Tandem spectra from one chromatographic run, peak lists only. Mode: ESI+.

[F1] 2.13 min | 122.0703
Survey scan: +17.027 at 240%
67.055:50 68.046:50 79.050:50 80.044:50 95.044:50 106.062:50 107.069:100

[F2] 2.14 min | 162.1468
43.021:50 53.042:50 57.033:50 68.049:50 69.035:50 70.068:100 77.036:50 80.053:50 89.023:50 107.064:100 107.070:50 116.036:100 134.064:50 134.073:100

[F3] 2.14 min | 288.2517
57.069:25 83.090:25 102.051:25 116.066:50 116.075:25 124.092:100 150.069:25

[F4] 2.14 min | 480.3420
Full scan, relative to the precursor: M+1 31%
104.104:100 181.020:33 184.078:33 240.096:67 240.109:33 339.283:67 395.039:33

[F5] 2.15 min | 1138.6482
669.460:9 728.495:9 728.560:9 771.508:9 772.484:9 782.546:9 782.597:9 1138.644:100

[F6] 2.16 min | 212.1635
45.032:31 45.036:10 55.056:10 70.060:10 81.044:10 89.056:10 97.060:10 100.072:10 119.054:21 122.075:10 125.071:100 153.069:10 169.054:10 195.075:21

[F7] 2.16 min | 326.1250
104.049:100 146.065:100 147.036:100 147.054:100 150.077:100

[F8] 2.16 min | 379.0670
89.060:67 133.085:33 204.013:100 238.025:67 238.036:33

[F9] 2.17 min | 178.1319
56.049:50 58.063:50 59.047:50 70.026:50 70.065:50 84.043:50 91.051:100 121.086:50 136.115:50 162.129:50

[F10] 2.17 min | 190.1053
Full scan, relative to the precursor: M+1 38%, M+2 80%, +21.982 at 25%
107.057:100 108.057:100 108.064:100 118.059:100 145.077:100

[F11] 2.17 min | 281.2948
88.020:2 97.074:4 136.055:4 136.068:4 148.023:4 236.069:2 258.273:2 281.296:100

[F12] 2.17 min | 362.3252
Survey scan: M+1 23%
58.068:14 86.058:7 270.282:100 314.302:14 362.326:41

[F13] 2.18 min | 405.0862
405.090:100 405.228:50

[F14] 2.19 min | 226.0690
67.051:50 70.066:100 83.080:50 102.968:50 120.074:50 126.014:50

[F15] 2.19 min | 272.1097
43.055:100 57.072:100 62.058:100 71.083:100 81.051:50 85.107:50 90.056:50 93.065:50 105.069:50 116.068:50 120.042:50 126.058:50 133.102:50 165.988:50 168.020:50 226.225:50 230.137:100 230.148:50

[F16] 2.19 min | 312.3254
44.053:67 55.052:67 57.072:33 62.057:67 69.068:67 69.073:67 83.087:100 88.076:33 97.063:33 97.099:33 111.118:33 294.323:67

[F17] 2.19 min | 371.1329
45.031:50 73.043:50 101.062:50 111.036:50 111.045:50 129.046:50 129.053:100 162.025:50 163.048:50 266.986:50 268.266:50 314.334:50

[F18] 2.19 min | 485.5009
485.417:50 485.504:100 485.525:50

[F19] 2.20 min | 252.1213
59.049:67 81.072:33 101.057:33 119.080:33 137.043:100 137.054:67 138.045:100 146.096:100 192.101:33 206.117:33

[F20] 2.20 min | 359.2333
69.068:50 91.054:50 160.044:100 176.063:50 184.013:50 198.059:50 200.064:50 256.195:100 285.129:50 288.117:50

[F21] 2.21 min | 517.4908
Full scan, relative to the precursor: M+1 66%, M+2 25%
224.236:67 272.258:100

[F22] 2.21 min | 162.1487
70.067:50 70.072:100 80.048:25 84.044:50 88.078:25 89.024:50 96.048:25 107.056:25 107.066:25 108.041:25 116.028:25 134.073:50 135.058:25 145.043:25

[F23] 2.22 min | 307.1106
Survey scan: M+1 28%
69.043:50 91.055:100 143.063:50 189.061:100 189.082:100 289.122:50

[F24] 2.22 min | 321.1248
109.099:100 185.038:100

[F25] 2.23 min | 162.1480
41.036:33 42.033:33 53.041:67 55.015:33 56.047:33 57.066:67 58.063:33 69.032:67 70.066:67 80.052:33 84.039:33 88.068:33 89.024:67 97.024:33 102.085:33 107.057:33 116.031:100 134.067:100

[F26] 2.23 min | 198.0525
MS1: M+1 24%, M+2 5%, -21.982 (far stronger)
198.140:100

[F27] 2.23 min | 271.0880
71.082:100 72.084:100 88.021:100 254.235:100 258.288:100

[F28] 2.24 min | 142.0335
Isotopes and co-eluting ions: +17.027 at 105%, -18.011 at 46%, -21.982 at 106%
68.051:100

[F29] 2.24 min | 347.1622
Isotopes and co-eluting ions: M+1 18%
86.093:33 109.099:33 111.029:33 137.095:33 169.067:67 177.069:33 184.131:33 212.109:67 212.122:33 244.131:67 244.151:100 244.173:33 268.296:33 286.086:33 286.307:100 286.328:33

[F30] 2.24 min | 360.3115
88.017:100 142.161:100 184.166:100 202.184:100 287.099:100 289.103:100

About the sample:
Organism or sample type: Homo sapiens
MS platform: ABI Sciex 6600 TripleTOF
Study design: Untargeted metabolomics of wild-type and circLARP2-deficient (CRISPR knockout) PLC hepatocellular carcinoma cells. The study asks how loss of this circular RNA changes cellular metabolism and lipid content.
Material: Cultured cells
Genotype: circLARP2 knockout
Strain: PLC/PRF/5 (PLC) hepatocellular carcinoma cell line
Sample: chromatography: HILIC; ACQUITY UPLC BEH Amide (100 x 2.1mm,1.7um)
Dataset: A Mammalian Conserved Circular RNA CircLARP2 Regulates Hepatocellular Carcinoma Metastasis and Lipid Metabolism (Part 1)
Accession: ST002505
